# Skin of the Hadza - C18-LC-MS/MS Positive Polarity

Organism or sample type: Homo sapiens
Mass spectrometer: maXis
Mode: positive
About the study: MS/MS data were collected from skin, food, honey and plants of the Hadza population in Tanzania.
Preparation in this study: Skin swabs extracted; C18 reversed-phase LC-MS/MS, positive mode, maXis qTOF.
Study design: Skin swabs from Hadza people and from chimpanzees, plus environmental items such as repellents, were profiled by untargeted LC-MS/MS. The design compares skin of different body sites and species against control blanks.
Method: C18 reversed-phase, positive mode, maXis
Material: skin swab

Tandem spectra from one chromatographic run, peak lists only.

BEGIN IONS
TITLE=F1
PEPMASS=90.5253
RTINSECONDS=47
79.0165 63
88.0221 100
88.1050 6
END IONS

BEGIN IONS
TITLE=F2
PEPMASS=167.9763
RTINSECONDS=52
84.9555 60
86.9666 18
97.9881 18
98.9529 18
105.9757 15
107.0489 22
116.9677 22
121.0889 20
125.9879 16
126.0392 24
126.9516 19
126.9695 22
137.0345 19
139.9831 41
142.9837 22
143.9962 22
144.9603 43
144.9939 34
145.0428 33
145.9589 14
148.9841 28
149.9676 68
151.0980 20
154.9964 19
155.9881 23
162.0147 17
163.0260 17
167.9782 100
END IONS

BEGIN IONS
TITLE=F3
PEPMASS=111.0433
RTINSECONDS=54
79.0210 9
82.0110 6
87.0090 8
88.0213 19
91.0216 8
97.0283 30
97.8604 8
98.1182 3
99.0132 13
105.9166 1
109.0335 7
111.0446 100
END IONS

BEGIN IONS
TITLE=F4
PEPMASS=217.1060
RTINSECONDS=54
95.0855 23
100.9008 2
101.0566 22
127.0347 28
139.0741 18
140.9515 15
142.0346 11
156.1325 4
159.0677 6
160.0497 30
170.0847 28
181.0770 21
183.0999 10
194.9647 14
195.9514 14
201.0917 22
211.9596 14
217.1050 100
END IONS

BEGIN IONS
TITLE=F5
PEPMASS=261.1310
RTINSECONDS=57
75.9407 20
98.9764 26
116.0297 22
143.9957 28
154.9393 21
182.0918 29
183.1019 19
184.0987 17
186.0922 25
191.1408 22
196.9930 21
198.0520 23
199.9873 24
216.1094 22
217.0838 35
218.0281 24
218.9773 21
221.0387 23
221.1540 23
221.9293 23
224.9457 20
227.1637 16
229.1277 25
231.7595 18
233.9499 21
236.9671 23
244.0493 23
261.1314 100
END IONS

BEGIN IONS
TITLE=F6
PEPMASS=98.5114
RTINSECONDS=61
81.0667 24
87.0066 40
88.0202 100
89.0221 40
96.0048 34
END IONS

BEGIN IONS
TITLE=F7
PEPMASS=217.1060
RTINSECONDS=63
86.0956 10
108.9956 8
118.9827 18
125.9859 15
138.0210 5
141.0553 15
141.0908 15
144.0009 18
152.0333 17
155.1112 17
164.0968 19
165.0865 16
168.0759 9
174.9653 19
176.9334 10
177.9868 13
183.0918 13
185.9735 10
189.0773 24
191.0673 22
192.9406 10
194.9397 3
196.1045 2
201.1086 12
206.2271 1
215.0039 4
217.1066 100
END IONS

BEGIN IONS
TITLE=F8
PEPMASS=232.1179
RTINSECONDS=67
74.9600 5
99.9861 66
116.8668 5
117.0561 52
121.1022 43
122.9934 37
127.0795 53
134.0303 58
146.1081 48
151.9474 63
172.0931 100
176.9670 47
186.9916 34
187.0351 34
188.9651 61
197.1359 14
202.0965 38
205.0182 53
205.0410 80
207.9379 21
208.9512 36
215.1321 52
232.1205 33
END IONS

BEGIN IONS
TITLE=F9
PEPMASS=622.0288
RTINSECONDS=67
145.8150 22
164.9587 15
212.9128 21
225.0627 18
243.9413 18
244.9236 19
247.9260 14
257.0302 15
269.9363 22
271.9246 12
274.9326 14
287.9532 20
291.9480 16
295.9532 15
309.9395 14
352.9611 17
406.4330 18
413.9669 19
419.1730 21
477.3495 22
480.7916 25
493.8837 17
508.6841 13
517.9316 23
541.0055 18
560.5645 14
591.8159 23
622.0312 100
END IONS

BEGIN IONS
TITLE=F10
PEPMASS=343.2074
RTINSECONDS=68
97.1026 25
170.8737 37
172.9827 15
176.1533 14
181.0903 36
183.0110 19
183.0992 100
183.9617 3
184.1073 27
204.8872 23
207.0300 22
212.0926 18
216.9556 34
227.0385 23
234.0236 19
246.0730 18
254.9117 18
276.8910 27
283.0820 24
297.0418 38
298.0398 25
298.9019 29
303.0789 14
305.8230 8
306.2195 29
318.8936 20
322.8646 23
341.2014 35
END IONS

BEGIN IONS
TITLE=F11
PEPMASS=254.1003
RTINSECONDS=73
89.0670 32
120.0782 47
140.0488 69
141.9872 40
152.9736 42
158.9823 54
167.1441 55
172.0978 100
176.0399 48
176.9723 31
178.9881 54
187.1058 32
190.1120 53
194.0744 38
195.0645 53
195.0867 53
200.9901 37
209.9957 37
212.0110 42
214.0312 42
217.0844 57
218.8868 42
224.0616 43
235.1262 58
236.1361 33
237.0076 42
239.0689 71
239.1489 40
END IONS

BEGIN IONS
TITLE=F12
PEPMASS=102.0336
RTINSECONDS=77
78.9345 33
78.9857 39
79.0174 42
83.8688 27
84.9594 29
88.0221 100
88.0437 7
88.0847 15
89.0240 33
97.0282 65
98.0199 38
99.8948 10
100.0280 35
END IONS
